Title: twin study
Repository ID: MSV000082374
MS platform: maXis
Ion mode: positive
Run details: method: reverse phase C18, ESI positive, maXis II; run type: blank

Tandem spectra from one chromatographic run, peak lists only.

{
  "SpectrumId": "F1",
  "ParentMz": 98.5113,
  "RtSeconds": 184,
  "x": [87.0048, 88.0039, 91.8740, 96.0080],
  "i": [100, 6, 7, 52]
}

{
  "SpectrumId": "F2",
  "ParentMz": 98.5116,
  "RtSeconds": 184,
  "x": [74.9376, 87.0030, 87.0900, 96.0065],
  "i": [6, 100, 5, 66]
}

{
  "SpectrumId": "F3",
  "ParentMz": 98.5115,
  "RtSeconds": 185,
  "x": [78.0026, 82.9953, 86.0060, 87.0043, 88.0217, 90.9468, 93.8559, 96.0085],
  "i": [4, 8, 14, 82, 8, 4, 4, 100]
}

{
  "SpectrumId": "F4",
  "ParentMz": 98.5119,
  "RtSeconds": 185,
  "x": [86.0040, 87.0035, 88.0036, 90.9452, 96.0084, 97.0075],
  "i": [16, 100, 13, 6, 77, 9]
}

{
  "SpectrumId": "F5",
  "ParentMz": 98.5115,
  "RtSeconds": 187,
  "x": [77.9999, 87.0051, 88.0044, 90.9477, 93.8848, 93.9680, 95.0114, 96.0086],
  "i": [9, 93, 11, 16, 9, 10, 13, 100]
}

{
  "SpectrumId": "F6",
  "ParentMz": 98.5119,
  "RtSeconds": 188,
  "x": [77.9975, 79.0165, 82.9994, 86.0029, 86.0176, 87.0041, 88.0002, 90.9478, 95.0120, 96.0093, 97.0106],
  "i": [6, 5, 4, 4, 3, 100, 4, 3, 7, 88, 6]
}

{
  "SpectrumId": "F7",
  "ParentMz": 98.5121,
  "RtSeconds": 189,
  "x": [74.9373, 77.9974, 83.9975, 86.0060, 87.0043, 90.9492, 95.0116, 96.0088, 97.0101],
  "i": [3, 9, 5, 8, 76, 3, 3, 100, 7]
}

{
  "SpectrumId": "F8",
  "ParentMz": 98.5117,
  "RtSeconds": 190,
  "x": [86.0095, 87.0034, 88.0040, 96.0086],
  "i": [10, 72, 12, 100]
}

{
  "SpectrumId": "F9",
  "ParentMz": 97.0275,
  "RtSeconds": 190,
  "x": [86.0087, 87.0030, 95.0057],
  "i": [28, 100, 22]
}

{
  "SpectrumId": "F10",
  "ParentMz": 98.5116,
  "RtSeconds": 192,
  "x": [87.0041, 88.0043, 95.0106, 96.0086, 97.0104],
  "i": [100, 13, 6, 78, 9]
}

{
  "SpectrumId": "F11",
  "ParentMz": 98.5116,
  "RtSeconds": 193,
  "x": [86.0067, 87.0038, 96.0081, 96.0913, 97.0093],
  "i": [13, 100, 68, 5, 8]
}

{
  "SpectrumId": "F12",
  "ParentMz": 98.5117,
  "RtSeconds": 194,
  "x": [87.0052, 90.9511, 96.0088, 97.0084],
  "i": [94, 8, 100, 44]
}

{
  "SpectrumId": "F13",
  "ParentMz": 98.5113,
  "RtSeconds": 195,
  "x": [87.0029, 89.0065, 90.9431, 95.0138, 96.0068, 96.8937, 97.0082],
  "i": [100, 10, 9, 11, 63, 4, 11]
}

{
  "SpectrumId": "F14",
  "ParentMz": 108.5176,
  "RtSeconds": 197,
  "x": [77.9992, 80.9361, 86.0053, 87.0035, 90.9084, 90.9466, 95.0073, 96.0087, 105.0159],
  "i": [25, 6, 29, 100, 5, 8, 6, 70, 14]
}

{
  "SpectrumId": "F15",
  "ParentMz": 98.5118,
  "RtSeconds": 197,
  "x": [81.9357, 87.0042, 95.0056, 96.0087, 97.0104],
  "i": [5, 59, 9, 100, 7]
}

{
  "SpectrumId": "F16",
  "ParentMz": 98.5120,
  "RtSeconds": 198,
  "x": [81.9569, 87.0043, 87.0623, 87.0827, 87.1107, 88.0061, 88.0222, 96.0091],
  "i": [4, 91, 15, 9, 5, 9, 12, 100]
}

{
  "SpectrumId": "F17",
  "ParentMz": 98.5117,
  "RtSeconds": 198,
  "x": [86.0163, 87.0030, 88.0036, 90.9445, 95.0099, 95.8654, 95.9408, 96.0099, 97.0095],
  "i": [13, 47, 11, 5, 6, 6, 5, 100, 17]
}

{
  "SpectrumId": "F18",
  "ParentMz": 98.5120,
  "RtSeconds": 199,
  "x": [81.0414, 87.0036, 87.0853, 88.0100, 90.9461, 96.0089, 96.1021, 97.0109],
  "i": [6, 100, 4, 9, 5, 59, 7, 13]
}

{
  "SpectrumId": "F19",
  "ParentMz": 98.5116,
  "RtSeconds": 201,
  "x": [86.0052, 87.0028, 87.1145, 95.0101, 96.0095, 97.0087],
  "i": [12, 100, 8, 22, 68, 8]
}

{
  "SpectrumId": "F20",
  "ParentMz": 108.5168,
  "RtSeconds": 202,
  "x": [80.9284, 86.0075, 86.9785, 87.0038, 88.9503, 95.0111, 95.8834, 96.0085, 96.1062, 96.1285, 98.0124, 105.0150],
  "i": [6, 33, 6, 79, 8, 35, 11, 100, 5, 4, 35, 22]
}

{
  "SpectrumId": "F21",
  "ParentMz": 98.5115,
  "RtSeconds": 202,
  "x": [77.9982, 86.0056, 87.0038, 88.0047, 90.9471, 96.0083, 97.0088],
  "i": [13, 23, 100, 11, 9, 95, 7]
}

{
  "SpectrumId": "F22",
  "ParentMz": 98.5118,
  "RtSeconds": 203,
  "x": [86.0058, 87.0037, 89.9723, 90.9472, 96.0093, 97.0061],
  "i": [12, 100, 5, 11, 91, 14]
}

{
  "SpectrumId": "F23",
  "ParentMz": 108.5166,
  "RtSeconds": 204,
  "x": [77.9984, 86.0058, 87.0036, 88.9497, 90.9030, 95.0105, 96.0089, 97.0058, 99.9478, 105.0124],
  "i": [5, 27, 100, 5, 7, 18, 64, 2, 8, 21]
}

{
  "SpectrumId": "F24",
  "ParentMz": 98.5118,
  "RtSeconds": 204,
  "x": [77.9996, 86.0042, 87.0037, 87.0350, 95.0099, 96.0082, 96.0597, 96.0984, 97.0105],
  "i": [7, 21, 81, 7, 9, 100, 8, 9, 35]
}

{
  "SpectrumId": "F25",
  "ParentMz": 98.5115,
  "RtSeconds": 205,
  "x": [87.0037, 88.0187, 90.9390, 96.0103],
  "i": [100, 13, 5, 68]
}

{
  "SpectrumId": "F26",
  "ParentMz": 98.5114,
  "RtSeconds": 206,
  "x": [77.9982, 78.9999, 87.0027, 88.0010, 95.0249, 96.0090, 97.0082],
  "i": [9, 7, 91, 9, 10, 100, 8]
}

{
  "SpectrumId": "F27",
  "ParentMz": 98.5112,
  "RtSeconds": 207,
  "x": [77.9987, 87.0035, 89.9657, 96.0081, 97.0078],
  "i": [3, 76, 5, 100, 6]
}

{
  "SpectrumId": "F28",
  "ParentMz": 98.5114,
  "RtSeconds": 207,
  "x": [79.1018, 81.9631, 87.0042, 88.0237, 90.9454, 96.0092, 97.0087],
  "i": [6, 6, 100, 6, 14, 66, 9]
}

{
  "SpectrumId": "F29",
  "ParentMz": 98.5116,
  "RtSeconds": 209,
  "x": [77.9981, 86.9785, 87.0045, 89.9442, 90.9469, 95.0073, 96.0085, 97.0112],
  "i": [6, 7, 100, 4, 5, 10, 88, 6]
}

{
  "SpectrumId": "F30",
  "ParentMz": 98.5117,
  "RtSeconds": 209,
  "x": [82.0617, 87.0039, 88.9490, 90.9462, 95.0111, 96.0086, 97.0100],
  "i": [6, 100, 5, 13, 7, 50, 9]
}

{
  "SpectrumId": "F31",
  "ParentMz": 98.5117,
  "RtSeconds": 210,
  "x": [87.0037, 88.0026, 90.9099, 90.9399, 96.0080],
  "i": [38, 5, 3, 3, 100]
}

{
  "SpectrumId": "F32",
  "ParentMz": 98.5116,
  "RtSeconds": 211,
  "x": [77.9943, 87.0042, 90.9476, 95.0144, 96.0091, 97.0109],
  "i": [6, 74, 6, 6, 100, 13]
}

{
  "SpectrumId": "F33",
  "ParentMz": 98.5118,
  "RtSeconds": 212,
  "x": [78.0001, 79.9450, 87.0038, 88.0009, 91.9443, 95.9432, 96.0077, 96.1349],
  "i": [6, 4, 100, 6, 3, 4, 88, 2]
}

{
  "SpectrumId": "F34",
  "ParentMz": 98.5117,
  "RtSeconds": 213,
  "x": [77.0011, 87.0051, 88.0013, 95.0111, 96.0103, 97.0111],
  "i": [8, 100, 6, 5, 93, 15]
}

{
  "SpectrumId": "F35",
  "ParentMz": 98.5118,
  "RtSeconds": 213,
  "x": [77.9981, 86.0048, 87.0035, 88.0013, 96.0080, 97.0111],
  "i": [6, 13, 56, 3, 100, 6]
}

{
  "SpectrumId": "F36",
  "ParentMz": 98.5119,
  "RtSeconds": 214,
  "x": [74.9379, 81.9363, 87.0046, 88.9540, 95.0105, 96.0101, 97.0074],
  "i": [4, 4, 100, 4, 7, 80, 5]
}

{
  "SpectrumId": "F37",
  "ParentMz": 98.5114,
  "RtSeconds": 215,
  "x": [86.0046, 86.9881, 87.0036, 87.0789, 88.0079, 96.0093, 97.0097],
  "i": [9, 16, 59, 6, 8, 100, 15]
}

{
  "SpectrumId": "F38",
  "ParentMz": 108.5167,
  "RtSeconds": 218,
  "x": [77.9968, 86.0054, 87.0041, 87.1149, 90.0172, 90.9481, 95.0093, 95.8763, 96.0083, 97.0103, 97.9514, 99.9425, 105.0152, 106.0147],
  "i": [8, 7, 100, 5, 5, 7, 21, 5, 93, 7, 5, 8, 5, 7]
}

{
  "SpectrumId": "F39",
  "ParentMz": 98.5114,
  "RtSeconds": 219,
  "x": [86.0048, 87.0047, 87.0746, 88.9529, 96.0086, 96.0498],
  "i": [6, 49, 3, 5, 100, 5]
}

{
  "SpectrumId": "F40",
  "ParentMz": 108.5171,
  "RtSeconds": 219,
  "x": [77.9958, 86.0066, 87.0041, 88.0069, 88.0281, 89.0141, 90.9025, 95.0104, 96.0090, 96.0421, 97.0075, 99.9461, 105.0164, 106.0346],
  "i": [3, 31, 100, 3, 4, 3, 5, 30, 74, 3, 2, 3, 4, 3]
}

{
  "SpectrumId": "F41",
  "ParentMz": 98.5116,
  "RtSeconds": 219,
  "x": [77.9975, 85.0243, 87.0044, 88.0004, 89.9516, 92.9467, 94.0286, 95.0106, 96.0081, 96.1317],
  "i": [9, 13, 100, 9, 5, 9, 8, 12, 72, 4]
}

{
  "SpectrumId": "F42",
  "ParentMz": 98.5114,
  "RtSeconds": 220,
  "x": [81.9404, 82.0632, 87.0031, 96.0096, 97.0091],
  "i": [4, 5, 84, 100, 14]
}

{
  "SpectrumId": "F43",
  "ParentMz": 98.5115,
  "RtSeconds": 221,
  "x": [78.0008, 86.0049, 87.0034, 89.9369, 96.0085],
  "i": [12, 9, 51, 8, 100]
}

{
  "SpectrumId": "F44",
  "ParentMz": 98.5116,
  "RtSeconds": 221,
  "x": [79.0166, 86.0064, 87.0041, 88.0022, 90.9476, 95.0112, 95.9783, 96.0092, 97.0086],
  "i": [2, 13, 100, 2, 5, 3, 3, 82, 8]
}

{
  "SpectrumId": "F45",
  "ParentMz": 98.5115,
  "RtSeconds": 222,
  "x": [86.0032, 87.0049, 87.1098, 88.0034, 90.9458, 92.0890, 96.0091],
  "i": [10, 78, 10, 16, 5, 12, 100]
}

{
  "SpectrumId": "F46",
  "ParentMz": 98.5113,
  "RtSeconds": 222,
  "x": [78.0035, 86.0084, 87.0037, 87.0695, 88.0072, 88.0239, 90.9489, 96.0091, 97.0100],
  "i": [4, 5, 100, 5, 5, 5, 4, 81, 3]
}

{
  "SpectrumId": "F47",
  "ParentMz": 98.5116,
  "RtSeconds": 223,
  "x": [78.0014, 87.0039, 88.0025, 90.0736, 95.0115, 96.0090],
  "i": [5, 90, 2, 5, 10, 100]
}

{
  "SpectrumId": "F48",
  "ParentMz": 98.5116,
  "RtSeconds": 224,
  "x": [77.9964, 80.9468, 86.0051, 87.0037, 88.0257, 89.9617, 90.9437, 95.0047, 96.0090, 96.0835, 96.9549],
  "i": [6, 6, 13, 100, 5, 4, 6, 4, 48, 5, 2]
}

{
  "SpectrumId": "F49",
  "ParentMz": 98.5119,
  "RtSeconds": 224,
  "x": [87.0039, 88.0037, 89.0038, 90.9461, 95.0145, 96.0107, 97.0090],
  "i": [100, 8, 9, 5, 10, 66, 14]
}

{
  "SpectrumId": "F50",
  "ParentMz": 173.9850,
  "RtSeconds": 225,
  "x": [110.9098, 116.9842, 128.0058, 131.9294, 131.9720, 149.9391, 149.9642, 150.9625, 151.9375, 151.9624, 152.0212, 155.9793, 169.9507, 173.9840],
  "i": [7, 10, 16, 19, 26, 100, 13, 10, 16, 7, 15, 19, 9, 21]
}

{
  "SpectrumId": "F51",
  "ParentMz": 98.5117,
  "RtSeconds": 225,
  "x": [77.9969, 86.0046, 86.0369, 87.0041, 95.0077, 96.0088, 96.9453],
  "i": [13, 6, 6, 86, 8, 100, 5]
}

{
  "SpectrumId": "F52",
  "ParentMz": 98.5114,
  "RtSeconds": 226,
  "x": [86.0045, 87.0031, 90.9456, 96.0089],
  "i": [11, 100, 7, 64]
}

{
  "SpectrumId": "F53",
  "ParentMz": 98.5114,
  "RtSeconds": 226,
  "x": [77.9970, 86.0055, 87.0031, 87.0694, 88.0031, 94.0274, 95.0107, 96.0084, 97.0092],
  "i": [4, 6, 100, 4, 9, 5, 4, 94, 7]
}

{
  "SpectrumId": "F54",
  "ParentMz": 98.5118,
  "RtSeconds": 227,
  "x": [76.1097, 77.9972, 86.0064, 87.0045, 87.0501, 90.9460, 94.0266, 96.0090, 97.0109],
  "i": [4, 9, 6, 81, 2, 4, 2, 100, 8]
}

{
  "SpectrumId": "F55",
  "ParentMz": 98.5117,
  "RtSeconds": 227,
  "x": [77.9990, 87.0029, 87.1042, 88.0010, 90.9484, 93.0493, 95.0068, 96.0091, 97.0104],
  "i": [7, 62, 7, 4, 25, 4, 5, 100, 15]
}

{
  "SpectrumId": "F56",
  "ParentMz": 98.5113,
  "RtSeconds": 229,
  "x": [87.0036, 90.9485, 96.0087, 97.0074],
  "i": [71, 10, 100, 10]
}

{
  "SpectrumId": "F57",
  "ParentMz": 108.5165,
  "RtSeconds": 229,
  "x": [77.0014, 86.0045, 87.0036, 89.0016, 95.0110, 96.0096, 97.9912, 98.9469, 99.9512, 102.9827, 104.0134, 105.0160, 105.9371, 106.0328],
  "i": [5, 16, 100, 7, 5, 76, 6, 5, 5, 4, 5, 22, 5, 6]
}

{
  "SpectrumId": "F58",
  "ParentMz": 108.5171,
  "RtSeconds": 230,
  "x": [81.0381, 86.0067, 87.0043, 87.0443, 88.9518, 90.9014, 95.0106, 95.0297, 96.0093, 97.0293, 98.0130, 98.9822, 99.9449, 105.0140],
  "i": [5, 30, 100, 7, 4, 6, 31, 4, 76, 5, 12, 4, 8, 17]
}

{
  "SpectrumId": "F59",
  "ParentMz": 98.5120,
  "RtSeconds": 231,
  "x": [77.9985, 80.9921, 87.0038, 88.0058, 89.9734, 90.9481, 95.0120, 96.0094, 96.0332, 97.0090],
  "i": [9, 7, 100, 6, 6, 5, 10, 95, 3, 15]
}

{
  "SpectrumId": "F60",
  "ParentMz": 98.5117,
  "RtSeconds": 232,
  "x": [87.0040, 87.0712, 90.9546, 96.0091, 97.0052],
  "i": [89, 8, 3, 100, 4]
}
